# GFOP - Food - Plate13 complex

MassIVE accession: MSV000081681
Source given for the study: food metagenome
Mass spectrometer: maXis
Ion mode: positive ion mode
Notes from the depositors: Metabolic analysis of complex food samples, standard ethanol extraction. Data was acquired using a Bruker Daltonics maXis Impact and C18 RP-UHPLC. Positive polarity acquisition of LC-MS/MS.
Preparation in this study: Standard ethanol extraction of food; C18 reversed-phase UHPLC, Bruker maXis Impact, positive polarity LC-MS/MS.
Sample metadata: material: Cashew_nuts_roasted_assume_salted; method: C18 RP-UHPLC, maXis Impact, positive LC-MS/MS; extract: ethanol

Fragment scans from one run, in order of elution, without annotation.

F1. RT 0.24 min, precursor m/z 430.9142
{"peaks": [[185.0428, 20], [203.0536, 48], [365.1062, 100], [366.1094, 10]]}

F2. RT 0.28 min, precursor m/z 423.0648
{"peaks": [[185.0426, 20], [203.0533, 52], [365.1061, 100], [366.1094, 13]]}

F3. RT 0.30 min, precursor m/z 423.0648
{"peaks": [[185.0428, 22], [203.0533, 62], [204.0571, 5], [365.1056, 100], [366.1083, 13]]}

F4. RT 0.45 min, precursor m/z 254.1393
{"peaks": [[93.0351, 14], [111.0437, 9], [119.0523, 5], [122.0942, 5], [125.0619, 29], [135.0414, 5], [149.0603, 52], [153.0557, 100], [167.1185, 14], [177.0573, 11], [195.0652, 5], [195.1138, 42]]}

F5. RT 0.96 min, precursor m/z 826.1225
{"peaks": [[188.0719, 24], [203.0540, 12], [205.0969, 11], [622.0291, 100], [623.0294, 11]]}

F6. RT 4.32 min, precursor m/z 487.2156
{"peaks": [[249.0278, 4], [355.1741, 8], [487.2150, 100]]}

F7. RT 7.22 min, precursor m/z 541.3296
{"peaks": [[86.0973, 5], [104.1076, 35], [146.9825, 19], [339.2912, 18], [475.2191, 4], [485.2648, 100], [486.2669, 15], [504.3432, 8], [539.3199, 8], [541.3323, 5]]}

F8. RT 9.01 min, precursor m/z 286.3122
{"peaks": [[115.0546, 5], [116.1116, 5], [135.0432, 15], [172.1767, 5], [201.0558, 30], [284.2943, 100]]}

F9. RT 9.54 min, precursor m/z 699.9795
{"peaks": [[184.0734, 100], [185.0784, 5], [698.4583, 9], [699.9788, 55]]}

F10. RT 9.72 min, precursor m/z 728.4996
{"peaks": [[149.0880, 5], [175.1345, 6], [184.0734, 11], [361.2437, 5], [361.2770, 6], [563.3765, 7], [590.4891, 7], [599.4310, 19], [728.4973, 100]]}

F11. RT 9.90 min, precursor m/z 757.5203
{"peaks": [[125.0003, 4], [184.0749, 100], [185.0790, 5], [313.2763, 4], [337.2720, 6], [575.5052, 5], [602.5261, 4], [757.5169, 54]]}

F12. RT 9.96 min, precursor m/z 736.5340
{"peaks": [[482.3055, 1], [736.5339, 100]]}

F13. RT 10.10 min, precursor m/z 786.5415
{"peaks": [[175.1335, 5], [184.0743, 100], [185.0791, 7], [447.2990, 5], [786.5388, 95]]}

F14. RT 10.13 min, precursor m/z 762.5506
{"peaks": [[120.9651, 4], [164.0074, 11], [184.0736, 97], [185.0759, 9], [597.5072, 5], [601.5190, 7], [602.5319, 5], [618.5092, 5], [619.4642, 9], [620.4625, 6], [625.5195, 4], [717.4407, 5], [760.4896, 9], [760.5908, 8], [762.5507, 100]]}

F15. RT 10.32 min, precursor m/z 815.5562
{"peaks": [[117.0947, 2], [125.0024, 2], [184.0750, 19], [186.1240, 3], [337.1067, 2], [389.2514, 3], [447.2952, 3], [505.3359, 3], [679.4557, 3], [754.1191, 3], [815.5583, 100]]}

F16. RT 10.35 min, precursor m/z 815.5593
{"peaks": [[184.0740, 20], [186.1237, 4], [284.8197, 3], [447.2926, 5], [505.3289, 4], [506.3494, 4], [621.4185, 3], [679.4625, 4], [737.5008, 3], [796.5449, 3], [815.5604, 100]]}

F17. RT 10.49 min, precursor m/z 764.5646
{"peaks": [[184.0757, 1], [482.3124, 1], [764.5654, 100]]}

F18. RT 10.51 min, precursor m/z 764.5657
{"peaks": [[184.0720, 1], [482.3095, 1], [764.5649, 100]]}

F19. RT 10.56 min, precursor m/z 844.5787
{"peaks": [[117.0930, 5], [186.1258, 5], [233.1781, 3], [442.2503, 3], [445.2834, 3], [447.2928, 4], [505.3313, 4], [563.3667, 2], [621.4269, 5], [679.4704, 2], [737.5226, 4], [738.5073, 3], [798.5024, 4], [844.5794, 100]]}

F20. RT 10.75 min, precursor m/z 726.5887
{"peaks": [[233.2374, 5], [250.2557, 6], [262.2538, 100], [263.2556, 14], [280.2633, 26], [281.2697, 6], [528.5077, 11], [546.5233, 20], [547.5212, 8], [708.5754, 8], [709.5765, 6]]}

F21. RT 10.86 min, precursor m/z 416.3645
{"peaks": [[123.0812, 6], [150.0690, 19], [151.0760, 100], [152.0818, 12], [177.0917, 10], [191.1067, 19], [205.1245, 6], [416.3651, 28]]}

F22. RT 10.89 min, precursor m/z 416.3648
{"peaks": [[150.0666, 9], [151.0493, 4], [151.0760, 100], [152.0801, 19], [163.0761, 6], [177.0905, 13], [191.1082, 24], [192.1157, 5], [205.1214, 4], [416.3650, 13]]}

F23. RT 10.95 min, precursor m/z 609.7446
{"peaks": [[203.0522, 8], [563.3838, 7], [609.7455, 100]]}

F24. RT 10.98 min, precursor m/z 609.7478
{"peaks": [[389.2551, 4], [607.4400, 4], [609.7480, 100]]}

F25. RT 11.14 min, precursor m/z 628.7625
{"peaks": [[380.2357, 5], [467.8033, 5], [628.7576, 100]]}

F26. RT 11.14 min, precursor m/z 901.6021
{"peaks": [[203.1375, 4], [649.4142, 6], [707.4483, 5], [708.4472, 3], [823.5284, 3], [882.6013, 3], [899.6332, 6], [901.5967, 100]]}

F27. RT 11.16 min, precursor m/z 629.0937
{"peaks": [[313.1992, 4], [389.2517, 5], [438.7734, 3], [505.3435, 3], [563.3792, 3], [629.0932, 100]]}

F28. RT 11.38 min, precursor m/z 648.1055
{"peaks": [[337.1059, 6], [351.2302, 5], [365.1110, 6], [389.2448, 8], [648.1073, 100]]}

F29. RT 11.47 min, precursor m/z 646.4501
{"peaks": [[87.0436, 53], [175.1346, 49], [186.1249, 53], [203.0536, 60], [371.2430, 48], [389.2507, 71], [409.2646, 100], [409.7689, 67], [417.2489, 63], [447.2962, 90], [475.2943, 50], [563.3790, 83], [632.4263, 73]]}

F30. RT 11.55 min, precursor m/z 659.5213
{"peaks": [[330.2549, 5], [659.5223, 100]]}

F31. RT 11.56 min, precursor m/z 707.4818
{"peaks": [[639.4967, 100], [640.5017, 42], [641.5001, 14]]}

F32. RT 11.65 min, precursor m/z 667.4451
{"peaks": [[380.2455, 6], [389.2547, 4], [438.7958, 5], [467.3193, 5], [475.2896, 5], [496.3351, 5], [563.4103, 4], [621.4169, 5], [622.0278, 4], [651.4316, 5], [651.7672, 5], [667.4505, 100]]}

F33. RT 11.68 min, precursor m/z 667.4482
{"peaks": [[351.2373, 3], [371.2401, 3], [380.7463, 3], [409.2652, 3], [409.7697, 4], [423.2672, 3], [438.2872, 6], [447.2901, 3], [467.3150, 4], [496.3291, 3], [496.8309, 3], [505.3295, 3], [510.3257, 4], [525.3481, 3], [563.3799, 3], [652.1123, 3], [652.4033, 4], [667.4512, 100]]}

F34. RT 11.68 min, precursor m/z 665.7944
{"peaks": [[380.2455, 43], [409.2616, 56], [417.2520, 43], [438.2861, 73], [447.2985, 41], [467.3082, 75], [475.2886, 77], [496.3304, 47], [621.4127, 42], [651.7706, 100], [663.4561, 39]]}

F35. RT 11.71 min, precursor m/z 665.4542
{"peaks": [[175.1323, 54], [233.1726, 55], [313.1991, 80], [351.2279, 93], [394.2357, 99], [409.2653, 100], [423.2664, 84], [438.2822, 56], [447.2834, 80], [481.3091, 84], [505.3259, 75], [621.4281, 58], [651.4285, 59], [651.7678, 64], [652.0953, 75], [663.4661, 63]]}

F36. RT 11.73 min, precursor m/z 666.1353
{"peaks": [[117.0931, 79], [158.9620, 47], [226.9519, 64], [313.1968, 46], [351.7275, 45], [380.2457, 100], [409.2686, 47], [438.2958, 48], [447.2982, 79], [452.2872, 65], [467.3064, 62], [475.2943, 59], [496.3382, 49], [505.3390, 89], [525.3403, 64], [563.3864, 61], [651.7761, 76]]}

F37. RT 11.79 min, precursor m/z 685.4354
{"peaks": [[496.2782, 1], [685.4371, 100]]}

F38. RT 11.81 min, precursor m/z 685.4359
{"peaks": [[685.4368, 100]]}

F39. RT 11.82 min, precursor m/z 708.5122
{"peaks": [[439.2045, 11], [495.2670, 61], [496.2696, 22], [551.3286, 93], [552.3336, 37], [553.3345, 6], [607.3915, 100], [608.3935, 43], [609.3973, 8], [663.4540, 90], [664.4575, 44], [665.4616, 9]]}

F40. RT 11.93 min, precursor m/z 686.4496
{"peaks": [[90.9761, 3], [341.1985, 3], [394.2463, 3], [423.2725, 3], [438.2847, 5], [510.3202, 3], [615.4951, 3], [649.4066, 3], [655.4495, 3], [670.7793, 5], [671.1140, 3], [671.4576, 3], [683.4380, 3], [686.4489, 100]]}

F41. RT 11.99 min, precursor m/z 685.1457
{"peaks": [[559.5157, 4], [615.4955, 100], [616.4973, 33], [617.5061, 12]]}

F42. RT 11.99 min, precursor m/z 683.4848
{"peaks": [[615.4972, 100], [616.5002, 44], [617.5023, 11]]}

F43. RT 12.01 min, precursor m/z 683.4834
{"peaks": [[615.4962, 100], [616.5002, 41], [617.4999, 10]]}

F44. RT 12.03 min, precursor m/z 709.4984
{"peaks": [[641.5133, 100], [642.5172, 42], [643.5203, 10]]}

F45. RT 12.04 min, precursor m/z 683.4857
{"peaks": [[409.2679, 7], [409.7670, 7], [438.7928, 8], [467.8111, 6], [496.3301, 7], [615.4981, 100], [616.5008, 47], [617.4958, 6]]}

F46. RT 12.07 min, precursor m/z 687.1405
{"peaks": [[409.7679, 4], [438.2891, 4], [496.3370, 4], [505.3396, 5], [554.3643, 5], [685.4391, 21], [687.1371, 100]]}

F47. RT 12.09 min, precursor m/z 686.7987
{"peaks": [[389.2464, 3], [409.2680, 3], [438.2838, 3], [447.2940, 4], [496.3304, 4], [496.8294, 4], [615.4968, 26], [616.5035, 16], [617.5066, 4], [683.4328, 4], [686.8021, 100]]}

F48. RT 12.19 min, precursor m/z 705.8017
{"peaks": [[481.3023, 6], [510.3227, 5], [607.3921, 5], [641.5120, 88], [642.5148, 33], [643.5130, 5], [690.4710, 9], [691.1258, 5], [703.5511, 11], [705.7997, 100]]}

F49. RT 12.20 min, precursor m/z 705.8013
{"peaks": [[394.2420, 6], [394.7415, 4], [452.7912, 6], [591.3725, 4], [641.5121, 31], [642.5096, 18], [649.3861, 4], [690.1270, 6], [690.4622, 9], [690.7939, 9], [703.5445, 9], [705.7991, 100]]}

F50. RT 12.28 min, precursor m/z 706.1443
{"peaks": [[409.2685, 7], [438.7913, 7], [447.2990, 11], [452.2852, 7], [706.1460, 100]]}

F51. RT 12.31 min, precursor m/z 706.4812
{"peaks": [[226.9520, 6], [409.2707, 4], [447.2870, 4], [496.8392, 7], [533.3282, 5], [551.3204, 5], [607.3976, 4], [703.5352, 5], [706.4814, 100]]}

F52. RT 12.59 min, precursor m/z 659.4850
{"peaks": [[90.9760, 6], [301.2143, 6], [591.4941, 100], [592.4986, 44], [593.5088, 6]]}

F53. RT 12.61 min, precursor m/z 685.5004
{"peaks": [[90.9766, 5], [617.5119, 100], [618.5154, 48], [619.5154, 12]]}

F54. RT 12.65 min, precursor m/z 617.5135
{"peaks": [[475.9930, 8], [540.0018, 29], [558.0079, 9], [615.5918, 8], [617.5121, 100]]}

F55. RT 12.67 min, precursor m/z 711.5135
{"peaks": [[90.9785, 4], [643.5264, 100], [644.5304, 50], [645.5350, 11]]}

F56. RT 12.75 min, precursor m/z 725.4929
{"peaks": [[438.2896, 6], [591.4843, 7], [685.4390, 11], [725.4922, 100]]}

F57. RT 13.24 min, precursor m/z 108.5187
{"peaks": [[57.9375, 86], [97.0085, 100], [99.9492, 73], [102.9554, 37], [106.0190, 31]]}
